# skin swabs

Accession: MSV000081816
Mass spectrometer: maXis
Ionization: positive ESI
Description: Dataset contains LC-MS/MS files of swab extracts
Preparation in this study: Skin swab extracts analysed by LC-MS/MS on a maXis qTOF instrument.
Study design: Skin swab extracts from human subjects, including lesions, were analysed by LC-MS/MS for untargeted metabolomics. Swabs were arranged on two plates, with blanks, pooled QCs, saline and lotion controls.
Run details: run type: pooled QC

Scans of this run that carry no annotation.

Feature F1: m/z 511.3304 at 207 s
MZ=89.0631 i=337
MZ=103.0378 i=237
MZ=124.0869 i=264
MZ=133.0879 i=1000
MZ=144.0773 i=269
MZ=188.1096 i=262
MZ=221.1352 i=451
MZ=243.1534 i=223
MZ=317.7037 i=257
MZ=325.1048 i=232
MZ=356.6765 i=173
MZ=493.0093 i=200
MZ=494.8083 i=189
MZ=495.8100 i=189
MZ=505.2958 i=276
MZ=505.8099 i=203
MZ=509.2515 i=194
MZ=511.3365 i=278

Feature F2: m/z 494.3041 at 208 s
MZ=89.0630 i=530
MZ=101.0633 i=638
MZ=133.0807 i=551
MZ=133.0980 i=469
MZ=134.0951 i=403
MZ=135.1256 i=342
MZ=177.1107 i=1000
MZ=222.1330 i=459
MZ=232.0939 i=515
MZ=308.1965 i=398
MZ=333.0616 i=296
MZ=334.0580 i=332
MZ=350.0298 i=296
MZ=390.0323 i=372
MZ=411.1222 i=347
MZ=456.1451 i=382
MZ=487.7780 i=459
MZ=494.3005 i=342

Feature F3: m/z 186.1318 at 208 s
MZ=83.0864 i=96
MZ=99.0619 i=218
MZ=107.0834 i=292
MZ=107.9539 i=260
MZ=114.9688 i=206
MZ=142.9866 i=36
MZ=143.9644 i=242
MZ=145.1026 i=522
MZ=145.9312 i=66
MZ=146.1091 i=146
MZ=163.1145 i=1000
MZ=163.9396 i=639
MZ=164.1118 i=134
MZ=169.9774 i=194
MZ=186.1305 i=343

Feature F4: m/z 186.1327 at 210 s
MZ=99.0576 i=217
MZ=100.0685 i=209
MZ=127.0957 i=306
MZ=129.1015 i=150
MZ=145.0417 i=169
MZ=145.1028 i=498
MZ=156.9842 i=137
MZ=163.1122 i=1000
MZ=167.1332 i=186

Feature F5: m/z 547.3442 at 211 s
MZ=87.0616 i=121
MZ=89.0614 i=1000
MZ=132.1013 i=108
MZ=133.0872 i=891
MZ=176.0988 i=140
MZ=177.1099 i=298
MZ=221.1387 i=259
MZ=223.1449 i=115
MZ=232.1249 i=140
MZ=243.1632 i=131
MZ=265.1584 i=111
MZ=274.1733 i=119
MZ=287.1742 i=207
MZ=353.2054 i=113
MZ=353.2309 i=115
MZ=441.2724 i=114
MZ=499.2710 i=117
MZ=527.0001 i=130

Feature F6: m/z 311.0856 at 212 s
MZ=92.0500 i=218
MZ=108.0425 i=501
MZ=113.1269 i=192
MZ=127.1530 i=192
MZ=133.9717 i=153
MZ=169.1941 i=428
MZ=180.9497 i=109
MZ=183.1018 i=179
MZ=203.8496 i=171
MZ=243.0281 i=268
MZ=245.0883 i=252
MZ=246.1062 i=265
MZ=254.1368 i=205
MZ=265.9973 i=135
MZ=292.2449 i=135
MZ=309.1780 i=125
MZ=309.2124 i=296
MZ=311.0826 i=1000

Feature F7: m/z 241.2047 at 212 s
MZ=123.1209 i=353
MZ=127.9793 i=237
MZ=177.1289 i=189
MZ=184.1322 i=232
MZ=196.0010 i=261
MZ=241.2055 i=1000

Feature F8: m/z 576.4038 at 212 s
MZ=89.0572 i=121
MZ=133.0857 i=768
MZ=147.0999 i=193
MZ=155.1001 i=177
MZ=177.1146 i=278
MZ=193.0450 i=115
MZ=221.1348 i=136
MZ=237.0735 i=214
MZ=274.1647 i=201
MZ=559.3707 i=270
MZ=560.3320 i=120
MZ=563.2823 i=200
MZ=568.8500 i=1000
MZ=569.3022 i=123
MZ=569.3574 i=252
MZ=569.8603 i=229
MZ=571.3478 i=191
MZ=576.3975 i=655

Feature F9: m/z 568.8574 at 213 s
MZ=89.0583 i=472
MZ=133.0862 i=1000
MZ=177.1096 i=265
MZ=183.1142 i=251
MZ=199.9093 i=207
MZ=228.1170 i=224
MZ=254.2159 i=191
MZ=258.9700 i=180
MZ=259.0844 i=282
MZ=326.0341 i=182
MZ=327.2043 i=268
MZ=381.1071 i=260
MZ=476.2766 i=204
MZ=489.8205 i=188
MZ=534.2906 i=191
MZ=567.2957 i=315
MZ=567.3239 i=309
MZ=568.8556 i=293

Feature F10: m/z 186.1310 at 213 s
MZ=99.0596 i=232
MZ=125.0749 i=246
MZ=127.0891 i=303
MZ=141.9855 i=187
MZ=145.1028 i=229
MZ=163.1148 i=1000
MZ=163.9630 i=59
MZ=167.1098 i=172
MZ=174.8923 i=42
MZ=186.1321 i=911

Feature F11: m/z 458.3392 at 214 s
MZ=165.1108 i=168
MZ=177.1053 i=270
MZ=199.1260 i=207
MZ=210.1295 i=186
MZ=219.1569 i=194
MZ=221.1432 i=247
MZ=230.8906 i=184
MZ=247.1643 i=207
MZ=280.6898 i=255
MZ=291.1914 i=189
MZ=325.2070 i=173
MZ=330.3073 i=157
MZ=353.2061 i=155
MZ=379.8488 i=297
MZ=380.1952 i=265
MZ=441.2995 i=1000
MZ=448.4601 i=278
MZ=456.3148 i=184

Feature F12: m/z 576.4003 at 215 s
MZ=103.0406 i=796
MZ=111.0462 i=380
MZ=133.0874 i=686
MZ=143.0987 i=263
MZ=164.1101 i=392
MZ=193.0470 i=1000
MZ=263.1506 i=278
MZ=279.1848 i=333
MZ=282.2060 i=380
MZ=320.1747 i=341
MZ=326.9100 i=349
MZ=355.2479 i=278
MZ=358.1619 i=349
MZ=400.2012 i=255
MZ=461.2491 i=263
MZ=547.3161 i=302
MZ=568.3133 i=506
MZ=576.4030 i=467

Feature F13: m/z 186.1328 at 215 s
MZ=102.0418 i=108
MZ=128.9601 i=122
MZ=135.9468 i=190
MZ=139.9888 i=141
MZ=145.1079 i=338
MZ=163.1146 i=1000
MZ=163.1580 i=133
MZ=163.9384 i=205
MZ=164.1152 i=241
MZ=167.1037 i=93
MZ=168.1077 i=53
MZ=171.9213 i=113
MZ=178.9837 i=113
MZ=186.1300 i=470

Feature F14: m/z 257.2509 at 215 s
MZ=103.0715 i=185
MZ=174.9627 i=199
MZ=213.1119 i=120
MZ=215.1190 i=253
MZ=222.8857 i=139
MZ=235.9931 i=153
MZ=238.1419 i=55
MZ=255.7156 i=319
MZ=257.2534 i=1000

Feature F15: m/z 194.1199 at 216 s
MZ=93.0653 i=301
MZ=113.9637 i=215
MZ=125.0658 i=209
MZ=154.0915 i=241
MZ=163.0374 i=138
MZ=194.1196 i=1000

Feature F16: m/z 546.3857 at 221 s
MZ=89.0632 i=307
MZ=107.0744 i=386
MZ=117.0546 i=338
MZ=161.1175 i=365
MZ=175.0945 i=297
MZ=205.1407 i=461
MZ=228.1280 i=307
MZ=231.1263 i=293
MZ=408.4052 i=341
MZ=423.9294 i=355
MZ=443.1954 i=280
MZ=453.3079 i=338
MZ=527.0166 i=393
MZ=529.3657 i=393
MZ=531.3514 i=287
MZ=537.5025 i=427
MZ=538.8209 i=290
MZ=546.3901 i=1000

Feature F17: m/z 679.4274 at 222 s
MZ=133.0908 i=1000
MZ=177.1124 i=411
MZ=187.1162 i=284
MZ=240.1683 i=259
MZ=265.1417 i=270
MZ=278.1284 i=291
MZ=295.1364 i=259
MZ=371.2731 i=372
MZ=448.0061 i=284
MZ=490.1169 i=287
MZ=500.5422 i=418
MZ=590.2371 i=262
MZ=630.3277 i=262
MZ=637.5368 i=309
MZ=650.3816 i=316
MZ=670.4179 i=394
MZ=676.7563 i=298
MZ=677.8578 i=486

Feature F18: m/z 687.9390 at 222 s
MZ=90.0623 i=308
MZ=133.0911 i=1000
MZ=175.0917 i=254
MZ=177.1149 i=408
MZ=245.9324 i=274
MZ=265.1703 i=258
MZ=277.1008 i=341
MZ=326.2078 i=224
MZ=487.1003 i=304
MZ=501.1703 i=231
MZ=569.3091 i=247
MZ=574.2606 i=227
MZ=610.1166 i=338
MZ=678.9366 i=371
MZ=679.2800 i=244
MZ=684.3713 i=291
MZ=686.4211 i=301
MZ=687.9365 i=826

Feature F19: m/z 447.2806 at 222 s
MZ=89.0618 i=775
MZ=90.0620 i=249
MZ=118.0983 i=287
MZ=119.0936 i=187
MZ=133.0928 i=1000
MZ=134.1086 i=269
MZ=146.0880 i=336
MZ=149.0192 i=202
MZ=198.1402 i=354
MZ=199.1393 i=319
MZ=227.1224 i=237
MZ=250.1367 i=187
MZ=287.1722 i=187
MZ=310.0789 i=234
MZ=320.0895 i=257
MZ=392.2652 i=190
MZ=415.2474 i=380
MZ=445.0795 i=199

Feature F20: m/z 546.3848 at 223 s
MZ=121.0799 i=297
MZ=133.0857 i=1000
MZ=134.0893 i=399
MZ=177.1135 i=344
MZ=191.1354 i=402
MZ=244.0870 i=316
MZ=249.1726 i=465
MZ=339.0202 i=313
MZ=357.1627 i=313
MZ=360.1741 i=352
MZ=373.1953 i=371
MZ=396.3469 i=379
MZ=471.7653 i=375
MZ=506.6168 i=387
MZ=511.1780 i=348
MZ=512.2567 i=449
MZ=529.3667 i=504
MZ=538.4973 i=535

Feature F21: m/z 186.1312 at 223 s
MZ=107.0594 i=137
MZ=116.0539 i=150
MZ=119.0044 i=81
MZ=125.0316 i=141
MZ=127.0837 i=363
MZ=135.9421 i=184
MZ=144.0024 i=188
MZ=145.1056 i=262
MZ=163.1149 i=1000
MZ=163.1756 i=155
MZ=163.9434 i=191
MZ=164.1258 i=166
MZ=165.1289 i=94
MZ=186.1285 i=659

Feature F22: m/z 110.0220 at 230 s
MZ=82.9969 i=204
MZ=90.0081 i=287
MZ=98.0149 i=182
MZ=100.9486 i=194
MZ=110.0204 i=1000

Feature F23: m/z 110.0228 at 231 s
MZ=78.0021 i=172
MZ=79.0187 i=125
MZ=87.0051 i=123
MZ=90.0114 i=143
MZ=90.9413 i=85
MZ=99.0108 i=247
MZ=104.0879 i=59
MZ=110.0224 i=1000

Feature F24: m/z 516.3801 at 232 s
MZ=103.0775 i=185
MZ=147.0412 i=157
MZ=152.0757 i=151
MZ=191.0799 i=200
MZ=196.1367 i=122
MZ=205.1436 i=232
MZ=221.1424 i=169
MZ=251.1335 i=149
MZ=307.2038 i=181
MZ=369.6841 i=147
MZ=373.0338 i=185
MZ=384.9981 i=232
MZ=454.0262 i=204
MZ=473.1155 i=200
MZ=475.0916 i=128
MZ=499.3430 i=381
MZ=500.3695 i=193
MZ=516.3740 i=1000

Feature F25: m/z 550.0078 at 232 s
MZ=89.0604 i=1000
MZ=133.0856 i=998
MZ=133.9692 i=173
MZ=155.0995 i=632
MZ=175.1017 i=171
MZ=177.1138 i=225
MZ=183.0897 i=247
MZ=185.1291 i=219
MZ=191.1284 i=227
MZ=217.1261 i=167
MZ=235.1161 i=179
MZ=365.2653 i=161
MZ=369.2267 i=197
MZ=371.2264 i=302
MZ=397.2547 i=171
MZ=442.2637 i=187
MZ=452.9608 i=161
MZ=508.0803 i=203

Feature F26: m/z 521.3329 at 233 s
MZ=244.7834 i=156
MZ=246.1396 i=153
MZ=250.0502 i=219
MZ=294.9369 i=214
MZ=320.1496 i=198
MZ=336.9469 i=156
MZ=341.2139 i=142
MZ=349.1831 i=179
MZ=369.6935 i=170
MZ=371.6967 i=265
MZ=383.7518 i=209
MZ=415.2411 i=216
MZ=455.7923 i=135
MZ=480.4357 i=184
MZ=500.9670 i=212
MZ=512.2816 i=184
MZ=519.3140 i=195
MZ=521.3306 i=1000

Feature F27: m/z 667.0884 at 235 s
MZ=207.0796 i=64
MZ=228.1182 i=104
MZ=254.9421 i=62
MZ=257.1315 i=58
MZ=267.9380 i=90
MZ=331.9628 i=113
MZ=333.9457 i=87
MZ=375.1888 i=66
MZ=413.0672 i=78
MZ=427.1003 i=115
MZ=512.0352 i=59
MZ=540.0029 i=142
MZ=590.2484 i=63
MZ=622.0332 i=1000
MZ=623.0309 i=68
MZ=626.9458 i=69
MZ=658.3931 i=59
MZ=665.1440 i=107

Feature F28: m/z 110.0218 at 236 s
MZ=77.9996 i=444
MZ=99.0142 i=746
MZ=110.0188 i=1000

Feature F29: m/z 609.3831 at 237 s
MZ=87.0462 i=221
MZ=89.0628 i=309
MZ=133.0878 i=526
MZ=134.0952 i=190
MZ=177.1124 i=222
MZ=193.0457 i=116
MZ=199.1260 i=159
MZ=243.1490 i=113
MZ=254.1405 i=122
MZ=280.1685 i=122
MZ=309.1899 i=121
MZ=328.1902 i=121
MZ=345.1423 i=112
MZ=352.9138 i=112
MZ=541.3420 i=116
MZ=590.4086 i=131
MZ=607.1725 i=153
MZ=609.3813 i=1000

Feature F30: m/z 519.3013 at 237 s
MZ=89.0653 i=284
MZ=129.0505 i=289
MZ=133.0863 i=257
MZ=133.1028 i=269
MZ=175.0642 i=224
MZ=177.1168 i=584
MZ=188.0844 i=301
MZ=189.0621 i=243
MZ=193.0499 i=1000
MZ=194.0513 i=392
MZ=228.1238 i=233
MZ=237.0755 i=654
MZ=245.9949 i=214
MZ=305.8886 i=219
MZ=329.2034 i=262
MZ=406.2470 i=209
MZ=485.7610 i=236
MZ=498.4914 i=236

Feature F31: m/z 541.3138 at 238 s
MZ=101.0583 i=417
MZ=175.0924 i=355
MZ=177.1229 i=441
MZ=178.1310 i=370
MZ=193.0475 i=962
MZ=203.1112 i=483
MZ=210.1065 i=341
MZ=221.1382 i=436
MZ=228.1238 i=389
MZ=237.0808 i=493
MZ=248.1561 i=360
MZ=253.1344 i=507
MZ=281.0987 i=621
MZ=288.1919 i=341
MZ=295.6965 i=412
MZ=498.4823 i=412
MZ=521.4912 i=403
MZ=533.2984 i=1000

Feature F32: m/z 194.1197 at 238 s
MZ=176.9473 i=699
MZ=177.0805 i=1000

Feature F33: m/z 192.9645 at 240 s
MZ=113.9908 i=39
MZ=117.0904 i=89
MZ=141.0140 i=82
MZ=155.9537 i=73
MZ=173.9572 i=87
MZ=174.9485 i=183
MZ=192.9639 i=1000

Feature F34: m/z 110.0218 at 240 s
MZ=77.9985 i=203
MZ=89.5067 i=836
MZ=91.2712 i=62
MZ=96.0066 i=190
MZ=98.5124 i=1000
MZ=99.5135 i=237
MZ=101.2607 i=106
MZ=110.0219 i=301

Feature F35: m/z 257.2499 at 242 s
MZ=90.8492 i=135
MZ=96.0923 i=925
MZ=212.1957 i=1000

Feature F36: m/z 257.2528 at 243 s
MZ=80.9515 i=339
MZ=123.0850 i=326
MZ=131.9339 i=263
MZ=180.0946 i=76
MZ=181.1566 i=292
MZ=203.1037 i=356
MZ=212.1996 i=280
MZ=212.2177 i=191
MZ=223.1832 i=318
MZ=238.0526 i=153
MZ=257.2550 i=1000

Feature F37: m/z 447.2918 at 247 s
MZ=103.0311 i=187
MZ=164.9237 i=134
MZ=206.1403 i=215
MZ=216.1060 i=114
MZ=228.1126 i=105
MZ=244.9886 i=95
MZ=254.1699 i=179
MZ=255.0743 i=193
MZ=346.7143 i=126
MZ=356.2166 i=219
MZ=360.3928 i=116
MZ=385.1969 i=87
MZ=389.2532 i=120
MZ=427.3119 i=118
MZ=433.1854 i=39
MZ=445.3177 i=130
MZ=447.2908 i=1000

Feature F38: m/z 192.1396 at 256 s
MZ=119.0494 i=247
MZ=151.0514 i=141
MZ=152.9299 i=68
MZ=157.0166 i=55
MZ=163.1857 i=28
MZ=169.9968 i=128
MZ=192.1410 i=1000

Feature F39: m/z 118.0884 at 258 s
MZ=118.0241 i=104
MZ=118.0891 i=1000

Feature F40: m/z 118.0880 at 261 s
MZ=87.0065 i=105
MZ=118.0862 i=1000

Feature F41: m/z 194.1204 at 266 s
MZ=85.7953 i=37
MZ=194.1195 i=1000

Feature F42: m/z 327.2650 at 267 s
MZ=123.1197 i=57
MZ=133.9267 i=74
MZ=163.1118 i=49
MZ=177.1276 i=49
MZ=201.9456 i=65
MZ=223.0115 i=54
MZ=271.1209 i=58
MZ=282.8911 i=59
MZ=284.2086 i=17
MZ=290.2518 i=59
MZ=294.0177 i=62
MZ=299.1330 i=16
MZ=299.2141 i=43
MZ=302.9865 i=73
MZ=325.2713 i=44
MZ=327.2628 i=1000

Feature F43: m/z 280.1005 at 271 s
MZ=120.0139 i=81
MZ=201.0496 i=919
MZ=202.0571 i=435
MZ=212.0400 i=475
MZ=215.0120 i=217
MZ=216.1819 i=217
MZ=238.8626 i=226
MZ=261.2284 i=353
MZ=261.2696 i=81
MZ=278.1922 i=733
MZ=280.1008 i=1000

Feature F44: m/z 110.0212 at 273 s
MZ=78.0012 i=738
MZ=87.0112 i=1000
MZ=96.0071 i=261

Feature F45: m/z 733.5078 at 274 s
MZ=87.0438 i=152
MZ=121.0858 i=135
MZ=165.1120 i=198
MZ=193.0619 i=243
MZ=212.0762 i=157
MZ=270.1259 i=161
MZ=339.1753 i=189
MZ=389.2357 i=1000
MZ=390.2188 i=268
MZ=390.2491 i=318
MZ=500.1412 i=150
MZ=535.2699 i=174
MZ=544.3247 i=146
MZ=685.3900 i=141
MZ=714.3549 i=124
MZ=718.4858 i=133
MZ=721.2330 i=152
MZ=731.9688 i=240

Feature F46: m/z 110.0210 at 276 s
MZ=78.9960 i=132
MZ=87.0042 i=892
MZ=89.0139 i=1000

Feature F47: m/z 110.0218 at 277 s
MZ=77.9996 i=322
MZ=90.0105 i=409
MZ=98.0131 i=347
MZ=110.0209 i=1000

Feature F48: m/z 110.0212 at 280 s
MZ=87.0047 i=196
MZ=89.5067 i=196
MZ=98.5122 i=381
MZ=100.1723 i=28
MZ=110.0176 i=1000

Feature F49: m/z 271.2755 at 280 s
MZ=143.0522 i=266
MZ=153.0220 i=344
MZ=194.0079 i=328
MZ=207.1433 i=220
MZ=211.2138 i=241
MZ=215.1373 i=74
MZ=217.1777 i=263
MZ=237.1456 i=207
MZ=240.2329 i=1000
MZ=241.2231 i=279
MZ=253.1818 i=229

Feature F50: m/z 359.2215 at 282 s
MZ=74.9330 i=251
MZ=116.0716 i=753
MZ=133.0917 i=300
MZ=159.0791 i=195
MZ=226.2112 i=344
MZ=228.1179 i=251
MZ=240.2262 i=225
MZ=243.2099 i=277
MZ=265.0987 i=307
MZ=287.2740 i=959
MZ=295.2242 i=232
MZ=297.2631 i=356
MZ=298.2364 i=307
MZ=319.2332 i=195
MZ=325.0276 i=180
MZ=341.0605 i=255
MZ=357.1973 i=1000
MZ=359.2261 i=937

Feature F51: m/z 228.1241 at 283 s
MZ=146.9323 i=855
MZ=154.9878 i=456
MZ=175.1444 i=210
MZ=191.1032 i=355
MZ=210.1218 i=370
MZ=210.8994 i=130
MZ=212.2368 i=1000

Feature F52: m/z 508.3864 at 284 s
MZ=89.0610 i=497
MZ=103.0435 i=228
MZ=132.9856 i=166
MZ=145.1000 i=281
MZ=205.1407 i=201
MZ=210.8430 i=228
MZ=221.1373 i=183
MZ=257.1537 i=204
MZ=265.1620 i=213
MZ=270.2368 i=302
MZ=329.2018 i=225
MZ=330.1639 i=284
MZ=354.2573 i=260
MZ=357.4219 i=183
MZ=399.2965 i=231
MZ=420.3521 i=192
MZ=474.3826 i=240
MZ=508.3864 i=1000

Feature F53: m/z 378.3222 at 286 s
MZ=110.0746 i=173
MZ=119.0854 i=191
MZ=223.0699 i=136
MZ=226.2532 i=45
MZ=281.0266 i=134
MZ=286.2731 i=364
MZ=315.1521 i=138
MZ=353.1541 i=97
MZ=355.1478 i=99
MZ=360.2530 i=93
MZ=372.7903 i=264
MZ=378.3233 i=1000

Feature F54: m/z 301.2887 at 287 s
MZ=109.1022 i=44
MZ=139.9928 i=45
MZ=149.0325 i=92
MZ=187.0043 i=65
MZ=201.1025 i=84
MZ=213.1674 i=66
MZ=217.9166 i=62
MZ=240.2289 i=1000
MZ=241.2330 i=120
MZ=242.2312 i=110

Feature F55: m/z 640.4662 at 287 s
MZ=133.0864 i=49
MZ=162.1136 i=66
MZ=177.1129 i=128
MZ=179.1233 i=60
MZ=193.0488 i=87
MZ=247.1479 i=48
MZ=249.1730 i=84
MZ=278.1752 i=62
MZ=318.2166 i=51
MZ=373.1939 i=51
MZ=472.2735 i=57
MZ=475.2993 i=64
MZ=496.2069 i=59
MZ=501.2348 i=54
MZ=579.0013 i=54
MZ=584.2774 i=54
MZ=618.1947 i=56
MZ=640.4639 i=1000

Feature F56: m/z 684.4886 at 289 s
MZ=117.0978 i=286
MZ=175.1013 i=326
MZ=206.0623 i=326
MZ=215.1291 i=459
MZ=233.1621 i=333
MZ=285.1510 i=296
MZ=299.1477 i=330
MZ=338.2251 i=303
MZ=345.1981 i=1000
MZ=346.2033 i=827
MZ=386.2334 i=395
MZ=413.2561 i=401
MZ=430.1414 i=292
MZ=435.1888 i=371
MZ=473.2080 i=299
MZ=545.1150 i=296
MZ=571.2074 i=275
MZ=684.4915 i=997

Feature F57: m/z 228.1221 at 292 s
MZ=97.9697 i=256
MZ=114.9671 i=125
MZ=204.9713 i=286
MZ=228.1249 i=1000

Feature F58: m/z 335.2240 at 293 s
MZ=111.0823 i=167
MZ=113.0935 i=369
MZ=147.1178 i=145
MZ=161.1279 i=300
MZ=169.1003 i=134
MZ=170.1153 i=95
MZ=185.1341 i=177
MZ=187.1479 i=102
MZ=205.1541 i=106
MZ=253.1987 i=116
MZ=271.2045 i=1000
MZ=272.2050 i=279
MZ=273.2300 i=172
MZ=289.2193 i=478
MZ=290.2177 i=200
MZ=307.2146 i=246
MZ=317.2191 i=167
MZ=335.2272 i=867

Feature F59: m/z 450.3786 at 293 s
MZ=187.0291 i=207
MZ=217.1221 i=127
MZ=227.1486 i=109
MZ=256.2632 i=119
MZ=271.2373 i=143
MZ=300.2694 i=123
MZ=325.7771 i=115
MZ=337.1042 i=127
MZ=360.1202 i=149
MZ=374.2726 i=129
MZ=382.0209 i=145
MZ=405.2257 i=215
MZ=409.0348 i=115
MZ=418.2507 i=159
MZ=421.0193 i=117
MZ=422.9989 i=169
MZ=431.2615 i=151
MZ=450.3805 i=1000

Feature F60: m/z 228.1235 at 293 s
MZ=186.9547 i=129
MZ=189.1111 i=153
MZ=201.1086 i=125
MZ=210.1583 i=73
MZ=228.1215 i=1000

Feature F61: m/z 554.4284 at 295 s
MZ=83.0519 i=39
MZ=89.0645 i=47
MZ=173.0820 i=38
MZ=193.0390 i=40
MZ=206.1468 i=42
MZ=228.1280 i=45
MZ=242.2490 i=36
MZ=282.1672 i=50
MZ=352.2413 i=40
MZ=394.1985 i=50
MZ=439.7482 i=41
MZ=456.9431 i=39
MZ=499.1761 i=38
MZ=507.4399 i=46
MZ=509.2978 i=39
MZ=528.8115 i=60
MZ=552.4312 i=108
MZ=554.4272 i=1000

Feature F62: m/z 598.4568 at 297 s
MZ=89.0551 i=61
MZ=104.0713 i=53
MZ=161.1260 i=50
MZ=173.1506 i=52
MZ=175.0124 i=57
MZ=177.1145 i=51
MZ=226.2578 i=87
MZ=309.1072 i=64
MZ=309.1901 i=51
MZ=323.1809 i=54
MZ=358.0457 i=52
MZ=385.1013 i=70
MZ=420.2484 i=55
MZ=457.1914 i=70
MZ=483.0591 i=69
MZ=544.1564 i=75
MZ=596.4315 i=107
MZ=598.4544 i=1000

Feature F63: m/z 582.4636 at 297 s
MZ=89.0271 i=130
MZ=113.0600 i=155
MZ=133.0834 i=168
MZ=134.0787 i=136
MZ=170.0754 i=198
MZ=177.1117 i=193
MZ=206.0603 i=172
MZ=323.1074 i=140
MZ=388.3508 i=361
MZ=413.7095 i=154
MZ=413.8008 i=135
MZ=432.3641 i=246
MZ=482.0729 i=133
MZ=509.3297 i=163
MZ=539.2890 i=143
MZ=579.3900 i=301
MZ=580.2784 i=174
MZ=582.4598 i=1000

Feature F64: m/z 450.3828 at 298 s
MZ=104.0450 i=17
MZ=132.1064 i=24
MZ=161.0962 i=29
MZ=210.1599 i=21
MZ=212.2399 i=182
MZ=213.2432 i=20
MZ=228.1155 i=40
MZ=235.1860 i=21
MZ=240.7984 i=24
MZ=250.8473 i=21
MZ=254.2039 i=30
MZ=256.2668 i=20
MZ=261.1127 i=16
MZ=297.1988 i=26
MZ=332.3312 i=24
MZ=371.2379 i=17
MZ=432.2958 i=19
MZ=450.3774 i=1000

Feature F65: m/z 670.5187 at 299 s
MZ=90.0543 i=82
MZ=133.0859 i=102
MZ=184.0471 i=103
MZ=193.0445 i=86
MZ=196.0195 i=91
MZ=212.9135 i=86
MZ=214.0923 i=89
MZ=241.2661 i=87
MZ=278.2069 i=98
MZ=388.3448 i=219
MZ=432.3600 i=143
MZ=455.9831 i=81
MZ=459.2813 i=101
MZ=476.3870 i=151
MZ=520.4146 i=124
MZ=577.4656 i=149
MZ=622.0288 i=207
MZ=670.5133 i=1000

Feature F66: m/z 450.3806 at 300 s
MZ=107.0830 i=181
MZ=111.0730 i=161
MZ=133.0990 i=161
MZ=145.1057 i=161
MZ=149.1303 i=143
MZ=187.1527 i=215
MZ=199.1513 i=160
MZ=201.1686 i=178
MZ=205.1557 i=166
MZ=212.2341 i=366
MZ=219.1747 i=274
MZ=235.1687 i=217
MZ=241.1940 i=184
MZ=261.1837 i=147
MZ=317.2219 i=146
MZ=389.3182 i=167
MZ=407.3331 i=678
MZ=450.3743 i=1000

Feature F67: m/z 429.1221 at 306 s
MZ=169.1007 i=136
MZ=177.1109 i=179
MZ=193.0502 i=197
MZ=194.0485 i=105
MZ=215.0168 i=126
MZ=228.1287 i=123
MZ=237.0649 i=130
MZ=254.2514 i=1000
MZ=259.9444 i=145
MZ=271.2522 i=145
MZ=298.2765 i=172
MZ=313.0729 i=158
MZ=341.0612 i=108
MZ=341.1241 i=112
MZ=364.1027 i=107
MZ=385.0844 i=276
MZ=386.0951 i=156
MZ=407.1613 i=130

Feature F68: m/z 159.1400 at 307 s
MZ=97.9727 i=381
MZ=107.9497 i=246
MZ=139.0219 i=177
MZ=159.1372 i=1000

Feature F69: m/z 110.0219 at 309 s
MZ=89.5079 i=532
MZ=98.0225 i=177
MZ=98.5151 i=1000
MZ=99.5304 i=167
MZ=110.0189 i=449

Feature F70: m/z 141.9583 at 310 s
MZ=83.0207 i=320
MZ=97.8757 i=333
MZ=97.9643 i=242
MZ=141.9597 i=1000

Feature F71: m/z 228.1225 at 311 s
MZ=154.9939 i=431
MZ=185.2121 i=500
MZ=211.1238 i=715
MZ=212.1544 i=1000
MZ=215.1402 i=176

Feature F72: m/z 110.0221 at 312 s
MZ=98.2487 i=75
MZ=98.5129 i=1000
MZ=110.0227 i=244

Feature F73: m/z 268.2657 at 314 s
MZ=126.1377 i=175
MZ=146.0690 i=271
MZ=149.9053 i=35
MZ=154.9151 i=115
MZ=193.0715 i=140
MZ=194.0859 i=105
MZ=206.1474 i=193
MZ=224.1421 i=86
MZ=268.2629 i=1000

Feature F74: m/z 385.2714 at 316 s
MZ=95.0856 i=101
MZ=98.9834 i=79
MZ=175.1124 i=122
MZ=177.1079 i=66
MZ=185.0932 i=1000
MZ=186.0916 i=118
MZ=203.1039 i=135
MZ=203.1444 i=81
MZ=204.1179 i=79
MZ=243.0633 i=73
MZ=272.1311 i=119
MZ=332.6920 i=81
MZ=341.2937 i=49
MZ=342.2183 i=57
MZ=348.2021 i=73
MZ=365.2491 i=49
MZ=383.3006 i=98
MZ=385.2713 i=293
